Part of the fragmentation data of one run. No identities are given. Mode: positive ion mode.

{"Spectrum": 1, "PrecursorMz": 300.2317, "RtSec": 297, "mass": [131.066, 158.059, 159.067, 160.071, 168.077, 169.079, 172.078, 173.078, 175.061, 177.044, 184.076, 185.085, 186.092, 198.085, 220.142, 228.132, 242.153, 298.217, 298.363, 300.233], "abundance": [2, 2, 25, 7, 4, 2, 11, 6, 2, 2, 34, 9, 6, 2, 1, 2, 3, 70, 1, 100]}

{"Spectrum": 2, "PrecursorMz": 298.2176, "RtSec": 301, "mass": [146.058, 158.062, 159.069, 160.075, 168.081, 169.087, 172.076, 173.081, 174.089, 183.067, 184.076, 185.083, 186.090, 198.093, 199.096, 298.220], "abundance": [1, 2, 20, 4, 8, 1, 16, 5, 1, 1, 50, 23, 6, 4, 2, 100]}

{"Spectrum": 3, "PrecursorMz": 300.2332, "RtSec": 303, "mass": [81.073, 121.970, 158.065, 159.069, 160.073, 168.078, 172.076, 173.085, 174.089, 175.057, 184.076, 185.080, 186.093, 187.095, 188.102, 198.095, 199.224, 214.112, 228.140, 229.141, 242.153, 248.292, 248.945, 254.883, 256.208, 259.124, 262.036, 298.217, 298.357, 300.234], "abundance": [1, 1, 1, 27, 4, 3, 20, 2, 3, 1, 11, 4, 4, 1, 1, 1, 1, 2, 1, 1, 1, 1, 1, 1, 1, 1, 1, 19, 1, 100]}

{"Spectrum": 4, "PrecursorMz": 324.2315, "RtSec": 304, "mass": [159.066, 160.069, 161.079, 170.059, 172.076, 173.087, 183.068, 184.077, 185.081, 186.091, 197.089, 197.972, 198.094, 199.053, 212.102, 215.111, 224.110, 225.125, 228.957, 240.144, 252.143, 286.132, 297.158, 324.234], "abundance": [12, 8, 6, 9, 75, 4, 11, 44, 22, 9, 6, 3, 46, 8, 6, 6, 14, 4, 5, 6, 8, 7, 6, 100]}

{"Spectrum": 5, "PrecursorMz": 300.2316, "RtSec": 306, "mass": [120.042, 130.061, 131.088, 144.033, 146.052, 158.067, 159.068, 159.953, 160.076, 168.084, 172.071, 173.081, 175.065, 184.076, 185.086, 186.088, 187.098, 188.942, 190.954, 198.096, 199.053, 200.070, 202.050, 229.865, 266.949, 298.217, 298.353, 300.233], "abundance": [3, 4, 3, 3, 3, 2, 19, 1, 4, 3, 15, 3, 2, 23, 6, 11, 4, 3, 4, 3, 2, 4, 3, 2, 2, 45, 4, 100]}

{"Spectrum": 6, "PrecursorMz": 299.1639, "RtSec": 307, "mass": [111.041, 132.083, 157.107, 159.066, 160.085, 172.074, 173.081, 174.055, 184.076, 185.080, 186.081, 186.218, 196.061, 198.088, 199.106, 257.147, 292.125, 296.203], "abundance": [38, 43, 21, 82, 26, 100, 25, 32, 73, 35, 58, 24, 26, 17, 47, 26, 22, 29]}

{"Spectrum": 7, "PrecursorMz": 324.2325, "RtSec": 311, "mass": [118.067, 128.063, 134.940, 156.078, 159.067, 160.071, 161.062, 168.083, 170.058, 172.076, 173.083, 183.077, 184.074, 185.085, 186.015, 186.090, 190.039, 196.081, 197.079, 198.089, 199.099, 200.096, 210.092, 212.110, 213.103, 214.125, 224.109, 227.119, 238.127, 239.131, 240.127, 242.153, 245.108, 267.116, 322.211, 324.234], "abundance": [3, 2, 3, 3, 26, 15, 3, 5, 3, 54, 14, 10, 28, 17, 3, 13, 2, 4, 2, 35, 15, 3, 6, 3, 3, 3, 3, 2, 2, 3, 2, 3, 3, 2, 3, 100]}

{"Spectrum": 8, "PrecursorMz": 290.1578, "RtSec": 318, "mass": [85.034, 87.044, 99.980, 110.988, 116.982, 159.078, 172.076, 174.046, 175.061, 176.080, 178.072, 185.019, 185.080, 187.054, 188.073, 191.024, 200.097, 203.054, 209.082, 217.041, 217.257, 221.110, 227.093, 239.146, 245.105, 253.917, 263.120, 287.189, 288.196], "abundance": [5, 6, 6, 5, 3, 4, 4, 5, 14, 6, 4, 4, 4, 7, 13, 6, 4, 9, 4, 3, 3, 5, 10, 5, 18, 4, 4, 6, 100]}

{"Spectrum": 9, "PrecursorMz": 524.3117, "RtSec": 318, "mass": [111.041, 129.048, 143.108, 147.062, 153.125, 171.132, 183.085, 185.008, 203.023, 211.132, 217.041, 219.026, 221.037, 245.030, 245.103, 263.044, 263.121, 267.115, 269.110, 281.147, 287.125, 295.139, 296.038, 305.130, 313.129, 317.129, 329.131, 331.201, 357.187, 373.207, 381.261, 382.262, 409.177, 415.235, 416.229, 433.244], "abundance": [10, 9, 9, 9, 22, 15, 10, 10, 11, 91, 11, 12, 14, 19, 27, 19, 37, 9, 11, 24, 12, 13, 9, 29, 16, 13, 15, 10, 59, 26, 100, 19, 11, 18, 9, 17]}

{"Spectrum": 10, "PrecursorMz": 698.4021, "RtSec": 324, "mass": [71.045, 85.028, 125.065, 146.082, 163.058, 169.046, 171.065, 182.994, 184.058, 191.030, 203.018, 219.013, 221.032, 231.130, 236.149, 239.158, 245.033, 263.049, 271.036, 299.113, 305.121, 315.102, 334.383, 357.173, 368.194, 391.168, 409.292, 410.295, 459.196, 503.259, 531.274, 537.217, 555.348, 571.061, 589.326, 657.075], "abundance": [27, 43, 20, 19, 24, 27, 32, 26, 25, 22, 19, 21, 21, 52, 24, 32, 33, 23, 21, 22, 32, 90, 26, 24, 23, 40, 100, 52, 21, 48, 22, 45, 84, 20, 21, 20]}

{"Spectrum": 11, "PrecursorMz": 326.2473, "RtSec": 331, "mass": [98.978, 159.070, 170.058, 172.070, 175.149, 184.076, 185.080, 187.097, 190.033, 220.264, 228.147, 239.087, 255.157, 256.125, 268.126, 270.186, 272.117, 275.080, 305.120, 326.244], "abundance": [10, 42, 10, 21, 12, 68, 22, 16, 14, 12, 9, 8, 10, 11, 13, 10, 11, 11, 11, 100]}

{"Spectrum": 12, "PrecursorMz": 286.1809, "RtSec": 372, "mass": [140.052, 146.059, 160.085, 162.993, 174.046, 175.060, 176.062, 183.100, 186.054, 188.069, 189.082, 198.092, 200.070, 201.080, 231.132, 232.141, 244.140, 269.109, 270.208], "abundance": [16, 11, 21, 14, 15, 96, 35, 12, 100, 27, 25, 12, 14, 16, 11, 14, 16, 12, 12]}

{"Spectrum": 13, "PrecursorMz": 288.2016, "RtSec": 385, "mass": [104.055, 132.046, 138.098, 146.071, 147.074, 159.069, 162.051, 174.069, 175.060, 175.986, 176.074, 186.054, 186.192, 188.065, 189.073, 199.089, 200.106, 202.080, 230.156, 231.171, 232.170, 258.190, 263.151, 271.183, 272.197, 273.206, 286.182, 288.204], "abundance": [5, 4, 7, 5, 12, 6, 6, 5, 54, 7, 4, 38, 7, 7, 10, 5, 6, 6, 4, 5, 10, 11, 7, 4, 9, 8, 53, 100]}

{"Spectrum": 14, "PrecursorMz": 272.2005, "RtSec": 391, "mass": [144.048, 159.071, 160.077, 161.078, 172.076, 173.075, 184.075, 185.082, 186.086, 187.097, 198.083, 200.070, 214.139, 270.183, 272.202], "abundance": [6, 21, 16, 6, 19, 8, 52, 17, 21, 7, 7, 8, 6, 32, 100]}

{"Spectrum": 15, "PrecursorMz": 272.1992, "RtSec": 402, "mass": [135.006, 147.077, 159.065, 160.076, 163.058, 168.085, 172.073, 175.053, 184.075, 185.086, 186.078, 187.097, 188.084, 198.091, 258.200, 259.235, 270.181, 272.202], "abundance": [6, 9, 29, 8, 8, 9, 19, 10, 31, 15, 8, 8, 11, 16, 6, 11, 40, 100]}

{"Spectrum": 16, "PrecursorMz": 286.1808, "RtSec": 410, "mass": [93.074, 117.977, 129.053, 146.054, 147.076, 159.068, 160.069, 162.059, 168.078, 169.088, 172.086, 174.072, 175.066, 176.069, 178.064, 181.079, 184.072, 185.072, 185.142, 186.056, 187.066, 188.070, 189.076, 196.079, 198.083, 199.071, 200.076, 201.073, 202.087, 209.087, 270.156, 284.217], "abundance": [6, 5, 8, 21, 16, 13, 5, 7, 9, 8, 11, 7, 45, 7, 6, 6, 10, 6, 7, 100, 6, 26, 6, 6, 8, 6, 11, 10, 5, 7, 10, 4]}

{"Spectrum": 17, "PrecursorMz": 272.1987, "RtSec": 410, "mass": [144.041, 158.064, 159.071, 160.077, 168.086, 172.079, 173.081, 175.060, 183.075, 184.077, 185.086, 186.082, 188.076, 194.094, 198.083, 199.098, 205.079, 212.112, 270.188], "abundance": [28, 11, 50, 9, 12, 10, 9, 12, 14, 65, 7, 18, 9, 8, 13, 23, 11, 10, 100]}

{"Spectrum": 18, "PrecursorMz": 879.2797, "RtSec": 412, "mass": [116.053, 128.139, 172.117, 173.117, 286.040, 288.033, 471.109, 472.111, 473.107, 474.113], "abundance": [10, 2, 15, 4, 4, 3, 100, 22, 47, 9]}

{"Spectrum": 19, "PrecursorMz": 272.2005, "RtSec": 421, "mass": [145.067, 146.059, 159.066, 160.069, 172.079, 173.081, 175.062, 184.077, 185.083, 186.081, 187.063, 188.069, 198.094, 270.186, 270.323, 272.202], "abundance": [4, 4, 29, 3, 6, 10, 8, 41, 19, 8, 5, 6, 7, 43, 4, 100]}

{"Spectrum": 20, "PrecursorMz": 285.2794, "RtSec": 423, "mass": [69.071, 132.046, 146.056, 159.068, 167.087, 170.117, 172.067, 174.059, 175.062, 176.064, 184.076, 186.056, 187.055, 188.071, 189.078, 198.092, 200.072, 201.072, 204.093, 212.111, 216.094, 226.082, 269.182], "abundance": [5, 10, 6, 13, 6, 8, 11, 10, 33, 6, 7, 100, 16, 14, 7, 6, 16, 8, 8, 7, 8, 7, 6]}

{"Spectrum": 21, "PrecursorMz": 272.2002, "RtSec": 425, "mass": [144.086, 147.070, 156.078, 159.065, 160.069, 168.086, 170.067, 172.084, 175.069, 184.076, 185.079, 186.086, 188.075, 199.080, 228.138, 245.137, 270.190, 272.202], "abundance": [3, 12, 5, 39, 3, 7, 4, 15, 10, 12, 24, 10, 3, 3, 5, 4, 26, 100]}

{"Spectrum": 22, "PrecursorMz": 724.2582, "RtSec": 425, "mass": [83.042, 195.151, 223.049, 226.960, 241.198, 279.125, 333.037, 334.025, 349.055, 351.064, 359.053, 360.062, 361.044, 399.084, 415.109, 417.090, 434.120, 435.100, 474.095, 477.083, 478.072, 493.168, 549.217, 577.538, 629.152, 637.274, 667.209, 668.206, 669.197, 683.233, 684.237, 685.230, 686.239, 721.361, 721.523, 722.361], "abundance": [2, 3, 2, 5, 6, 3, 6, 3, 3, 4, 7, 2, 5, 8, 6, 4, 2, 3, 2, 4, 2, 2, 4, 4, 3, 2, 14, 6, 9, 100, 25, 35, 14, 6, 3, 6]}

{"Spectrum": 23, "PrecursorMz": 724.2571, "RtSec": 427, "mass": [102.126, 185.211, 211.091, 221.980, 226.197, 279.118, 315.026, 324.998, 331.059, 333.033, 335.033, 341.025, 351.046, 359.047, 367.058, 399.083, 400.069, 405.108, 413.257, 415.110, 418.104, 437.083, 493.167, 553.544, 627.181, 631.418, 667.202, 668.206, 669.214, 683.234, 684.233, 684.441, 685.229, 686.229, 721.350, 722.360], "abundance": [5, 2, 3, 3, 2, 5, 3, 2, 2, 4, 2, 3, 2, 10, 3, 4, 5, 4, 5, 7, 3, 4, 2, 2, 8, 2, 16, 7, 5, 100, 30, 2, 38, 16, 12, 13]}

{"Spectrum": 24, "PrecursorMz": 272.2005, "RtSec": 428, "mass": [159.066, 160.070, 172.065, 175.064, 184.076, 185.083, 186.053, 228.157, 255.127, 270.185, 272.202], "abundance": [35, 18, 9, 25, 16, 36, 14, 6, 9, 37, 100]}

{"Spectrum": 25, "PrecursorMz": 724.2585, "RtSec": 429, "mass": [149.024, 241.189, 242.201, 279.115, 292.996, 294.996, 295.117, 315.020, 319.140, 333.029, 334.045, 337.221, 349.054, 359.045, 399.075, 415.103, 416.098, 417.109, 433.130, 500.929, 549.196, 667.202, 668.199, 669.201, 670.183, 683.231, 684.232, 685.230, 686.228, 687.220], "abundance": [2, 3, 2, 3, 3, 2, 2, 2, 2, 3, 2, 2, 3, 6, 2, 11, 2, 4, 3, 3, 2, 10, 6, 4, 2, 100, 27, 33, 8, 2]}

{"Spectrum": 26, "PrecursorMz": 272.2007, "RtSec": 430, "mass": [115.052, 123.021, 130.054, 145.048, 156.085, 159.067, 162.050, 168.077, 172.073, 173.105, 175.060, 184.076, 185.082, 186.084, 189.976, 196.105, 198.096, 200.061, 201.090, 202.085, 226.129, 268.168, 270.191, 272.203], "abundance": [5, 7, 5, 8, 5, 48, 5, 8, 44, 11, 19, 72, 38, 29, 5, 8, 14, 6, 6, 5, 6, 5, 32, 100]}

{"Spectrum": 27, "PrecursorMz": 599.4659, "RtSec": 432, "mass": [149.133, 175.067, 241.874, 258.149, 260.164, 261.167, 262.169, 263.171, 284.268, 286.174, 288.204, 300.949, 304.175, 328.280, 346.923, 378.254, 392.203, 397.255, 492.010, 501.414, 511.354, 527.346, 557.855, 572.202, 599.465], "abundance": [2, 4, 2, 2, 100, 17, 7, 2, 2, 3, 2, 3, 3, 3, 3, 2, 3, 3, 2, 3, 3, 2, 2, 4, 17]}

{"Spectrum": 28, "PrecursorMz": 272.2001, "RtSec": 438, "mass": [134.060, 145.051, 146.051, 159.065, 159.134, 160.070, 166.058, 172.073, 173.080, 175.062, 184.077, 185.078, 186.079, 187.061, 188.065, 198.090, 199.069, 212.100, 221.751, 226.119, 234.076, 238.859, 253.083, 270.185, 272.203], "abundance": [4, 6, 4, 18, 3, 9, 4, 39, 7, 12, 32, 12, 11, 4, 4, 6, 5, 4, 5, 4, 4, 4, 3, 36, 100]}

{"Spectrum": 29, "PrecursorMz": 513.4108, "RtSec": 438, "mass": [116.049, 172.117, 249.154, 258.138, 259.070, 259.163, 260.169, 277.059, 288.019, 288.205, 307.250, 326.825, 363.803, 425.406, 457.270, 462.217, 471.090, 510.350, 510.839, 513.409], "abundance": [6, 10, 4, 3, 3, 4, 6, 4, 3, 3, 3, 3, 3, 3, 5, 3, 3, 5, 5, 100]}

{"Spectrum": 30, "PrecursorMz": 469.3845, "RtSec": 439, "mass": [116.053, 172.112, 199.099, 268.021, 286.028, 287.047, 351.281, 427.355, 444.333, 451.334, 467.366, 469.387], "abundance": [7, 24, 3, 5, 3, 3, 3, 4, 2, 2, 6, 100]}

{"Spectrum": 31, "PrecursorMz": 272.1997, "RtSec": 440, "mass": [81.067, 91.055, 144.078, 145.051, 158.050, 159.071, 160.068, 168.084, 172.077, 173.081, 175.056, 184.075, 185.081, 186.087, 187.088, 188.066, 198.082, 202.085, 214.120, 270.185, 272.203], "abundance": [4, 5, 3, 5, 5, 27, 6, 4, 6, 10, 14, 19, 26, 4, 8, 12, 4, 3, 3, 39, 100]}

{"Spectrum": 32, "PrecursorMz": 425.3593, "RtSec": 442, "mass": [177.002, 197.070, 220.169, 227.080, 338.182, 382.319, 391.270, 392.279, 396.748, 407.295, 407.876, 408.283, 409.301, 420.453, 422.363, 423.325, 423.460], "abundance": [5, 4, 4, 6, 4, 4, 9, 5, 3, 12, 2, 7, 6, 4, 5, 100, 3]}

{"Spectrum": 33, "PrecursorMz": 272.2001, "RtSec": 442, "mass": [145.052, 159.066, 160.077, 168.086, 169.087, 172.078, 173.080, 175.063, 182.101, 184.077, 184.223, 185.079, 185.236, 186.093, 188.070, 198.092, 200.106, 202.082, 270.187, 272.202], "abundance": [4, 35, 4, 3, 3, 3, 3, 5, 3, 27, 4, 17, 3, 6, 5, 9, 3, 5, 19, 100]}

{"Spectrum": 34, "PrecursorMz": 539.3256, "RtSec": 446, "mass": [172.017, 176.062, 241.072, 258.159, 282.295, 286.196, 291.101, 313.190, 371.160, 379.334, 424.330, 441.214, 442.230, 494.375, 497.277, 498.278, 499.262, 501.315, 515.268, 536.269, 536.609, 537.406], "abundance": [5, 6, 7, 6, 6, 4, 6, 5, 5, 6, 4, 8, 6, 4, 100, 15, 5, 6, 6, 5, 10, 8]}

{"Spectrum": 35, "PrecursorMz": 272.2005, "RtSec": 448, "mass": [130.068, 159.070, 169.070, 170.066, 172.075, 173.080, 174.096, 184.073, 185.090, 186.092, 187.081, 198.091, 199.061, 212.138, 270.187, 272.200], "abundance": [3, 24, 5, 4, 11, 8, 5, 15, 8, 8, 7, 6, 5, 3, 31, 100]}

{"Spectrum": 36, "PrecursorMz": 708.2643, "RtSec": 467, "mass": [265.097, 279.107, 299.025, 303.042, 315.048, 317.037, 318.039, 319.026, 333.045, 334.072, 383.097, 385.084, 399.079, 415.120, 417.113, 433.123, 434.119, 445.033, 461.061, 463.070, 595.151, 635.171, 651.206, 653.199, 654.199, 661.967, 663.444, 667.233, 667.729, 668.240, 669.232, 670.236, 671.213, 672.205, 685.234, 687.242], "abundance": [3, 5, 7, 2, 4, 5, 2, 3, 4, 3, 6, 4, 4, 4, 3, 8, 3, 3, 4, 2, 3, 7, 16, 4, 8, 2, 3, 100, 4, 33, 39, 16, 8, 3, 6, 6]}

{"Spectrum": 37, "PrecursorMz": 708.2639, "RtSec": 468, "mass": [223.052, 299.023, 300.021, 301.016, 317.034, 319.020, 333.058, 335.058, 383.076, 385.082, 403.080, 415.109, 417.116, 423.005, 433.121, 434.126, 461.068, 463.065, 595.127, 597.135, 607.380, 611.156, 651.200, 652.206, 653.202, 654.204, 667.231, 667.712, 668.237, 668.745, 669.227, 670.227, 671.214, 685.245, 686.249, 687.237], "abundance": [6, 14, 4, 5, 8, 4, 17, 5, 7, 4, 3, 3, 6, 3, 7, 3, 6, 6, 3, 3, 3, 4, 19, 7, 8, 3, 100, 4, 25, 3, 42, 9, 4, 6, 3, 4]}

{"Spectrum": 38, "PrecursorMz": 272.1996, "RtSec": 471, "mass": [85.098, 130.067, 158.058, 159.063, 160.067, 166.066, 168.076, 172.078, 173.077, 175.059, 184.071, 185.079, 186.076, 188.065, 198.090, 223.853, 270.185, 272.198], "abundance": [7, 6, 6, 15, 7, 6, 6, 6, 5, 8, 27, 13, 4, 7, 6, 6, 29, 100]}

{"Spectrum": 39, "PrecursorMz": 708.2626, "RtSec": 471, "mass": [146.058, 223.057, 228.155, 255.237, 258.967, 291.230, 299.026, 315.057, 317.030, 333.077, 335.021, 335.127, 361.083, 383.080, 385.075, 417.092, 423.022, 433.106, 434.159, 461.063, 463.039, 479.141, 531.156, 538.393, 591.354, 613.143, 651.193, 652.200, 667.232, 668.228, 669.226, 670.238, 671.201, 687.235, 705.468, 708.271], "abundance": [9, 7, 8, 10, 10, 8, 6, 6, 8, 7, 7, 7, 7, 12, 6, 6, 7, 14, 9, 8, 6, 6, 8, 6, 7, 9, 13, 8, 100, 35, 45, 12, 12, 8, 12, 9]}

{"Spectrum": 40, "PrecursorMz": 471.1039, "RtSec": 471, "mass": [116.052, 118.045, 172.112, 173.113, 197.973, 204.101, 208.072, 270.027, 286.032, 329.202, 454.465, 468.431, 469.397], "abundance": [43, 9, 100, 7, 7, 6, 7, 7, 6, 8, 9, 7, 7]}

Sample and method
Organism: Pseudomonas aeruginosa
Instrument: microTOF LC
Strain: PA14
Extract: ethyl acetate/methanol
Genotype: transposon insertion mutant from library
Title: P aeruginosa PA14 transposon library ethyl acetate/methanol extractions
